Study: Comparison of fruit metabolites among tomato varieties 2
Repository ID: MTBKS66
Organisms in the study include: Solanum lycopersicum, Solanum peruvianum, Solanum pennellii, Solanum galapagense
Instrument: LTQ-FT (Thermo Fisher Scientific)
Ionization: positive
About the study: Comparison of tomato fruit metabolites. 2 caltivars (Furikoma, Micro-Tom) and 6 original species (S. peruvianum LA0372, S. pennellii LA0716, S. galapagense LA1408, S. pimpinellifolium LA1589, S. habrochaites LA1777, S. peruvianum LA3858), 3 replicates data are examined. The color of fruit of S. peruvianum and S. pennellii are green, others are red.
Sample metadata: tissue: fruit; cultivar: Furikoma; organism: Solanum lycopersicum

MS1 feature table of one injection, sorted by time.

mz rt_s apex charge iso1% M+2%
268.104 536 3.2e4 - - -
150.058 536 7.5e3 - - -
143.118 536 6.3e3 - - -
540.624 538 3.9e3 - - -
230.990 539 4.6e4 - - -
207.159 539 1.1e4 - - -
287.222 539 6.3e3 - - -
369.066 539 5.7e3 - - -
193.034 541 1.6e4 - - -
391.284 541 1.0e4 - - -
143.118 541 6.7e3 - - -
235.183 541 5.2e3 - - -
236.184 543 2.7e4 - - -
218.066 543 1.9e4 - - -
195.088 543 1.3e4 - - -
163.060 543 8.4e3 - - -
812.418 543 6.3e3 - - -
410.023 543 5.9e3 - - -
377.041 545 5.0e4 - - -
268.104 545 4.1e4 - - -
210.061 545 3.0e4 - - -
378.040 545 2.1e4 - - -
438.980 545 1.7e4 - - -
177.039 547 9.3e3 - - -
1102.664 547 6.7e3 - - -
907.932 547 6.2e3 - - -
906.407 547 5.0e3 - - -
610.211 547 3.5e3 - - -
259.092 548 4.0e4 - - -
1495.782 548 6.6e3 - - -
171.076 550 5.3e4 - - -
249.206 550 4.0e4 - - -
810.432 550 8.8e3 - - -
172.170 550 5.1e3 - - -
610.273 552 2.3e4 - - -
374.119 552 6.0e3 - - -
906.907 552 4.9e3 - - -
259.092 554 5.6e4 - - -
611.286 554 2.2e4 - - -
377.034 554 3.3e3 - - -
198.185 556 1.2e4 - - -
810.934 556 7.7e3 - - -
437.972 556 5.5e3 - - -
142.097 556 5.2e3 - - -
239.212 556 4.6e3 - - -
294.259 557 3.2e3 - - -
171.076 559 5.3e4 1 13 -
236.184 559 2.5e4 - - -
268.104 561 3.8e4 - - -
1118.721 561 1.2e4 - - -
551.852 561 4.4e3 - - -
249.208 561 4.0e3 - - -
378.038 563 2.0e4 - - -
284.099 563 1.6e4 - - -
810.446 563 5.7e3 - - -
906.408 563 5.5e3 - - -
322.073 563 4.3e3 - - -
538.061 563 4.3e3 - - -
279.159 563 4.0e3 - - -
210.061 565 2.1e4 - - -
266.233 565 1.7e4 - - -
339.103 565 9.0e3 - - -
609.239 565 4.6e3 - - -
310.113 567 4.7e3 - - -
379.033 567 4.7e3 - - -
224.186 570 7.1e3 - - -
1119.724 572 6.9e3 - - -
269.809 572 5.8e3 - - -
171.076 574 3.8e4 - - -
811.918 574 2.2e4 - - -
609.298 574 1.0e4 - - -
551.351 574 9.5e3 - - -
738.323 574 4.3e3 - - -
236.184 576 3.0e4 - - -
811.435 576 3.9e3 - - -
377.045 578 4.2e3 - - -
409.013 578 3.1e3 - - -
210.061 580 1.7e4 - - -
359.747 580 7.3e3 - - -
198.185 581 1.4e4 - - -
267.236 581 5.4e3 - - -
325.113 583 7.6e3 - - -
268.104 587 2.9e4 - - -
171.077 587 2.8e4 - - -
810.375 587 8.8e3 - - -
378.045 587 4.2e3 - - -
818.913 589 1.1e4 - - -
266.232 590 1.8e4 - - -
244.091 592 2.2e4 - - -
325.113 592 6.9e3 - - -
810.875 594 1.1e4 - - -
612.207 594 5.1e3 - - -
818.411 596 1.3e4 - - -
469.353 596 9.7e3 - - -
281.008 598 8.9e3 - - -
245.077 599 1.5e4 - - -
252.217 599 1.2e4 - - -
376.045 601 1.1e4 - - -
610.212 601 1.1e4 - - -
610.260 601 9.7e3 - - -
380.024 601 7.5e3 - - -
322.076 602 4.8e4 - - -
234.059 602 4.0e4 - - -
193.034 602 2.2e4 - - -
163.060 602 7.6e3 - - -
230.990 604 5.8e4 - - -
385.060 604 5.6e4 1 28 -
171.076 604 3.5e4 - - -
409.019 604 3.1e4 - - -
236.184 604 2.1e4 - - -
143.118 604 7.8e3 - - -
402.088 606 4.6e4 - - -
423.017 606 4.3e4 - - -
631.007 606 2.0e4 - - -
692.075 606 1.1e4 - - -
249.206 608 3.6e4 - - -
596.061 608 2.7e4 2 43 -
786.141 608 1.2e4 - - -
788.088 608 9.8e3 - - -
258.108 608 9.8e3 - - -
1249.180 609 5.2e4 2 80 -
1153.669 609 4.3e4 - - -
577.088 609 4.3e4 - - -
500.048 609 2.7e4 2 38 -
1345.195 609 1.6e4 1 58 -
238.092 609 1.4e4 - - -
253.092 609 1.4e4 - - -
577.078 609 7.5e3 - - -
234.063 611 2.6e4 - - -
404.034 611 2.5e4 - - -
324.207 611 1.4e4 - - -
193.035 611 1.3e4 - - -
1250.134 611 5.1e3 - - -
171.076 613 4.0e4 - - -
801.307 613 1.8e4 - - -
823.034 613 1.1e4 - - -
437.973 613 1.0e4 - - -
207.159 613 9.4e3 - - -
287.222 613 8.6e3 - - -
423.011 613 6.5e3 - - -
791.083 613 5.7e3 - - -
596.051 613 4.8e3 - - -
230.990 615 5.7e4 - - -
249.206 615 3.7e4 - - -
619.057 615 1.5e4 - - -
210.062 615 6.4e3 - - -
409.019 617 4.8e4 - - -
438.980 617 2.5e4 - - -
601.046 617 2.1e4 - - -
1002.944 617 7.6e3 - - -
906.427 619 2.2e4 2 92 -
268.100 619 2.7e3 - - -
195.088 621 1.5e4 - - -
281.008 621 6.6e3 - - -
906.908 621 4.7e3 - - -
266.233 622 1.5e4 - - -
259.092 622 9.8e3 - - -
810.880 622 7.8e3 - - -
1102.664 622 5.4e3 - - -
541.281 624 7.8e3 - - -
204.087 624 7.8e3 - - -
810.933 624 6.7e3 - - -
609.308 624 3.0e3 - - -
540.946 626 1.7e4 - - -
182.081 626 1.4e4 - - -
284.099 628 4.5e4 - - -
324.207 628 1.3e4 - - -
207.159 628 1.1e4 - - -
810.398 630 2.9e4 - - -
230.990 630 1.4e4 - - -
374.108 630 8.8e3 - - -
381.035 632 1.4e4 - - -
380.041 632 4.0e3 - - -
469.353 633 9.3e3 - - -
279.159 633 5.6e3 - - -
170.081 635 1.5e4 - - -
332.134 636 1.9e4 - - -
324.207 636 1.2e4 - - -
224.186 636 8.7e3 - - -
325.113 636 7.1e3 - - -
170.081 638 1.3e4 - - -
551.853 638 5.0e3 - - -
171.076 640 3.3e4 - - -
266.232 640 1.8e4 - - -
162.076 640 5.5e3 - - -
235.183 640 3.6e3 - - -
236.184 642 3.1e4 - - -
609.290 642 2.6e4 - - -
539.617 642 8.3e3 - - -
207.159 643 9.7e3 - - -
380.042 643 4.5e3 - - -
223.108 645 1.8e4 - - -
541.281 645 7.8e3 - - -
379.042 645 4.5e3 - - -
294.264 647 2.1e4 - - -
198.185 647 1.4e4 - - -
259.090 648 1.3e4 - - -
308.000 648 8.4e3 - - -
171.074 648 3.9e3 - - -
259.094 650 1.8e4 - - -
